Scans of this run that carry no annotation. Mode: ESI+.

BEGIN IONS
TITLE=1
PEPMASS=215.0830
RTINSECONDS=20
68.986 45
69.044 90
72.042 90
74.058 56
79.032 146
79.057 65
82.068 133
93.906 290
96.049 139
96.057 999
97.064 45
98.074 88
102.061 120
114.063 367
114.067 683
118.090 56
121.031 112
122.050 43
127.993 52
132.060 43
132.908 52
134.071 43
138.949 43
138.981 60
143.117 45
160.065 45
161.084 43
169.082 54
169.093 62
170.090 43
170.098 71
173.097 82
177.118 92
188.116 70
188.125 80
198.112 54
END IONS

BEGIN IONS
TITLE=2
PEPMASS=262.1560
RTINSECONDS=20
69.042 40
70.071 31
72.044 35
73.030 54
76.050 306
76.060 44
86.067 32
96.056 504
96.062 157
97.058 48
97.064 90
98.080 39
102.053 103
104.109 156
110.068 57
114.066 999
116.080 85
118.048 61
118.054 65
128.074 43
144.074 48
147.098 36
160.071 36
198.087 69
215.116 597
245.165 42
246.193 43
END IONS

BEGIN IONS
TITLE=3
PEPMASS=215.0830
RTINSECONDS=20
56.054 55
69.046 100
72.046 34
96.056 999
97.058 54
97.063 54
102.053 35
114.066 544
115.072 32
121.044 33
122.070 37
128.070 31
END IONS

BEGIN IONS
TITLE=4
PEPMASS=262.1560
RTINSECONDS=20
69.047 45
96.056 317
97.064 35
114.066 999
115.074 38
198.093 48
215.114 312
END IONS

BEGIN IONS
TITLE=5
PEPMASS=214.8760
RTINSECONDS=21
69.044 60
72.049 47
96.056 999
97.061 107
114.066 573
114.076 88
END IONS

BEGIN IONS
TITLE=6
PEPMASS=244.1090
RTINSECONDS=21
69.044 39
74.027 42
76.053 31
82.052 32
93.044 38
96.056 318
96.063 73
98.072 85
102.054 41
109.058 71
109.065 356
110.066 208
110.075 254
110.961 326
111.081 38
111.965 36
112.092 36
114.066 432
114.072 119
118.046 36
126.066 999
140.970 240
140.979 117
163.055 39
168.007 36
184.959 125
238.995 31
END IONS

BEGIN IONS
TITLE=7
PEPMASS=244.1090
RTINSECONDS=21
69.047 32
72.040 32
76.049 57
81.047 42
82.050 55
82.056 37
84.045 39
96.054 281
96.062 62
97.062 53
97.078 34
98.075 35
108.057 135
108.963 62
109.064 609
109.071 142
109.973 32
110.072 645
110.962 647
111.075 65
111.962 56
112.976 37
114.067 681
126.065 999
126.075 182
127.079 56
128.976 41
140.972 518
141.974 40
143.092 54
144.077 78
156.965 34
175.066 44
184.959 193
184.970 64
198.095 47
END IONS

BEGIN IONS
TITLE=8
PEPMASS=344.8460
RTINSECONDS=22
87.029 182
140.916 228
143.047 108
152.075 120
154.933 213
160.069 170
165.056 102
170.926 148
174.868 283
176.975 105
177.098 317
190.915 176
196.978 108
202.066 108
210.040 129
214.917 999
214.926 241
215.046 163
216.071 126
218.860 536
232.988 176
240.095 111
240.927 188
240.991 181
241.962 365
242.934 133
254.910 142
254.966 170
260.147 200
260.846 105
265.030 117
280.982 105
284.066 102
291.996 120
295.963 117
337.355 120
END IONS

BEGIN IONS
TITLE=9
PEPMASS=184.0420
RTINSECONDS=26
71.073 230
71.952 42
80.974 43
86.097 348
87.102 38
95.041 38
98.062 34
98.985 999
100.047 46
104.108 99
125.001 599
125.013 97
126.005 56
166.068 59
END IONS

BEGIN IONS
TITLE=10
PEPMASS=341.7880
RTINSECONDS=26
80.046 31
96.042 76
97.035 70
97.049 31
111.058 37
112.897 32
114.053 44
127.039 134
127.048 60
138.016 75
139.914 999
144.064 126
151.053 66
160.002 33
162.055 86
167.093 31
176.087 60
184.058 33
189.023 94
192.964 52
199.073 44
199.085 66
206.057 31
210.056 32
240.084 88
245.083 50
252.092 38
252.100 32
288.111 88
300.097 37
307.123 36
END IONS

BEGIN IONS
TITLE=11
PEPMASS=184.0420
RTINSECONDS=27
69.044 32
71.071 58
71.080 31
72.073 36
72.094 32
86.095 207
86.103 142
87.093 41
87.099 33
91.056 55
95.060 105
98.984 693
98.990 331
104.105 134
109.039 38
121.044 36
123.137 31
124.957 36
125.000 999
125.010 181
126.009 81
END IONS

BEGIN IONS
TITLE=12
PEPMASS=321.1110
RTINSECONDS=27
74.063 36
76.046 44
76.051 38
76.057 43
84.056 41
96.046 38
97.028 105
102.055 50
112.051 736
112.083 48
117.059 40
117.067 43
118.050 518
120.067 44
124.041 40
124.055 39
127.038 129
128.093 39
131.094 37
138.065 109
150.068 38
159.090 36
160.072 999
161.079 78
166.063 103
177.098 624
184.072 84
196.059 40
196.071 39
202.083 87
203.091 135
203.101 38
220.092 305
220.103 74
221.100 51
304.125 75
END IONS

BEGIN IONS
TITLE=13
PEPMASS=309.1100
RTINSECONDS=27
72.045 278
73.048 38
74.062 38
74.066 86
76.055 70
81.034 44
82.061 54
83.081 76
96.076 44
108.047 51
109.072 76
111.077 42
116.081 776
118.049 999
121.076 50
123.943 39
126.074 55
127.041 84
128.050 36
128.068 67
136.082 68
154.091 128
158.932 48
160.070 472
160.081 218
165.026 54
170.080 247
170.090 184
172.112 51
177.024 64
178.996 45
187.117 44
188.088 73
198.079 105
202.124 57
216.086 95
END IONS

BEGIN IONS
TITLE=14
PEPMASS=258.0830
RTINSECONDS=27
70.029 94
72.054 78
81.049 138
82.030 103
83.013 161
94.039 99
95.054 119
96.055 342
98.025 290
99.054 148
104.106 183
108.048 172
112.048 107
114.069 175
116.088 95
120.042 119
122.035 344
122.067 197
123.029 103
123.078 93
125.074 96
139.058 375
139.068 687
140.045 862
140.050 411
140.066 206
140.075 82
141.051 178
143.087 159
151.088 119
154.049 199
157.071 999
157.083 227
158.053 124
158.080 125
241.091 128
END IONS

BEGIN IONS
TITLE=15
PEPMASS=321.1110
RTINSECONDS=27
72.042 42
76.051 219
97.027 119
98.065 34
102.054 46
104.107 36
112.051 477
113.055 33
114.029 45
114.038 46
114.072 42
116.082 81
116.086 36
118.051 446
120.068 51
131.096 93
141.073 55
154.074 35
155.130 41
159.090 51
160.072 999
161.070 46
174.125 48
177.098 669
196.061 83
202.085 96
202.096 43
203.089 74
203.098 31
220.092 197
220.104 32
304.113 49
END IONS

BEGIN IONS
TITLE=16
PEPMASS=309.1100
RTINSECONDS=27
74.056 85
74.068 127
82.064 128
82.071 227
85.043 94
95.068 140
109.034 82
111.036 82
112.012 140
113.035 127
114.055 88
115.040 103
116.082 999
116.092 192
118.046 277
118.054 657
136.075 188
140.041 106
142.016 109
145.010 103
147.021 176
155.055 88
160.067 334
160.075 531
160.085 234
167.078 136
170.081 127
170.092 386
176.106 194
177.106 85
190.070 100
192.064 136
208.058 124
225.124 124
226.074 85
230.099 91
END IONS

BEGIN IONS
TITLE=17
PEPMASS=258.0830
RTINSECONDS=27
57.054 58
76.052 62
81.035 104
82.026 65
84.048 64
94.038 120
94.045 43
95.048 59
95.064 54
96.055 128
98.024 104
99.055 56
99.060 49
102.055 120
106.067 50
108.045 101
112.045 77
115.055 45
122.036 139
123.051 78
123.066 53
125.069 91
126.076 54
138.059 44
139.063 454
140.047 999
140.070 256
157.066 191
157.074 675
158.057 80
158.064 117
166.059 50
169.097 99
198.082 57
213.088 64
241.074 105
END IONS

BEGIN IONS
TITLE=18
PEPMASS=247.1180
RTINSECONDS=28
70.064 179
70.070 103
71.048 76
71.072 32
82.075 50
84.082 99
85.029 59
96.056 146
97.033 35
98.065 46
112.086 168
114.065 999
114.106 35
116.070 278
116.080 47
128.080 98
130.049 56
130.083 34
130.095 39
142.089 51
146.092 189
147.085 39
147.097 34
158.093 144
170.090 63
170.096 46
175.124 64
215.110 54
215.122 34
END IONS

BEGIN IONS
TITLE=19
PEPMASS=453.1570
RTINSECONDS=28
70.065 116
112.046 126
112.052 88
112.120 120
116.086 173
136.081 107
138.051 260
138.061 339
144.069 186
158.056 153
159.078 100
160.073 375
166.062 198
169.119 131
177.093 138
177.104 389
184.078 296
186.076 112
202.082 427
202.111 108
203.088 999
203.101 148
220.088 114
220.099 346
221.145 119
245.012 147
246.101 104
259.106 345
293.146 146
303.124 232
309.141 86
321.137 779
321.157 231
322.144 135
335.139 91
435.166 146
END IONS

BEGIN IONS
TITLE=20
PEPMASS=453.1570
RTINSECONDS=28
112.047 164
114.065 102
120.063 167
126.068 134
132.068 131
136.078 107
138.054 256
138.066 130
139.064 118
144.065 103
145.058 185
152.072 114
160.071 210
177.096 333
177.104 394
178.086 193
180.111 103
184.072 364
202.088 119
203.088 999
210.074 198
215.118 175
220.090 133
220.099 226
255.103 102
259.103 341
259.113 151
289.119 90
298.197 125
303.127 359
321.137 825
322.149 216
343.155 126
352.117 92
387.165 134
435.171 257
END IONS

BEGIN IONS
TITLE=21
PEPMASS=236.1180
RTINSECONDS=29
57.030 164
57.038 96
58.041 96
58.065 999
59.076 364
60.080 225
60.084 131
73.029 98
73.038 81
75.044 367
84.082 76
85.029 388
87.045 951
87.052 335
93.054 87
101.071 103
103.036 83
105.060 78
122.098 241
125.116 105
131.071 552
134.098 103
136.064 145
138.057 86
144.105 499
158.099 96
162.094 112
162.115 258
174.074 96
174.086 82
178.084 81
178.095 77
190.081 119
191.117 76
218.132 76
236.118 74
END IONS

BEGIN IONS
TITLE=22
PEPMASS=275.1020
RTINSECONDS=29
70.067 999
72.047 435
76.050 339
88.044 294
100.046 249
102.054 397
112.082 587
114.055 332
114.092 274
116.076 481
118.049 663
118.057 463
130.052 245
130.087 320
130.096 371
136.043 440
149.068 487
152.065 250
152.071 391
158.085 250
158.094 473
160.073 845
161.073 378
174.083 695
175.088 307
175.118 513
186.088 239
197.095 400
198.076 341
200.070 268
203.082 245
211.108 294
222.093 313
247.192 275
257.127 252
258.128 267
END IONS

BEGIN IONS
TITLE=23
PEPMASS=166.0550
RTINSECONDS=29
79.056 58
106.067 115
107.072 84
120.081 506
121.088 999
122.094 149
122.101 66
148.076 41
151.062 46
END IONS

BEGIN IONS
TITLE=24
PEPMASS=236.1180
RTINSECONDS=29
57.036 166
58.064 763
58.070 264
59.071 238
60.081 145
75.046 254
85.029 254
87.044 999
94.067 77
95.065 198
103.043 135
105.060 148
120.058 108
121.087 136
122.101 84
130.090 147
131.072 439
131.081 125
133.081 79
134.068 129
138.052 118
138.063 260
138.097 86
144.080 78
144.103 364
146.101 119
148.118 80
149.060 104
162.113 245
174.077 115
178.088 91
179.090 82
180.139 167
190.077 80
190.124 88
193.135 135
END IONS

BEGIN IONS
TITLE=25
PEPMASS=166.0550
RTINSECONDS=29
77.039 30
79.053 42
91.055 42
106.066 71
107.074 73
120.081 362
121.089 999
122.096 191
148.073 45
148.084 52
END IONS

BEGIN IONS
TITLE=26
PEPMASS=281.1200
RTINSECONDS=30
60.081 40
105.071 41
107.049 133
133.064 128
134.060 999
135.063 67
147.044 61
148.076 98
176.070 169
235.144 992
236.147 135
END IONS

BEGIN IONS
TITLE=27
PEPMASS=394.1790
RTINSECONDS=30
226.143 114
226.153 31
244.154 999
245.159 96
262.166 36
358.186 40
376.197 138
END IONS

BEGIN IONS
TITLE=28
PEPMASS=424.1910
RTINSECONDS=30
226.145 104
244.154 999
245.157 88
262.166 41
406.207 389
407.210 61
END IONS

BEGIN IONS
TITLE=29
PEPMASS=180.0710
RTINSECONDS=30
79.057 40
106.062 43
106.072 46
107.073 107
109.077 43
120.080 291
120.089 126
121.088 190
122.080 36
122.097 175
133.033 58
134.097 412
135.046 50
135.104 999
136.109 99
151.067 37
162.090 230
END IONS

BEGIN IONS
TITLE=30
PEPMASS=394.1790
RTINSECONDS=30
226.144 130
244.154 999
245.158 101
262.166 36
358.185 36
376.196 174
END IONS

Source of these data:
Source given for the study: cover crops
Preparation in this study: Root exudates analyzed by UPLC coupled to Xevo G2-XS Q-TOF mass spectrometer in fast DDA mode.
Study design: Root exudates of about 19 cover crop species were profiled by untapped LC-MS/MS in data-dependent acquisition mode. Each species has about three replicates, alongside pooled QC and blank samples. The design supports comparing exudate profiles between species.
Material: root exudate
Study: CoverCrop RootExudates LCMS/MS DDA
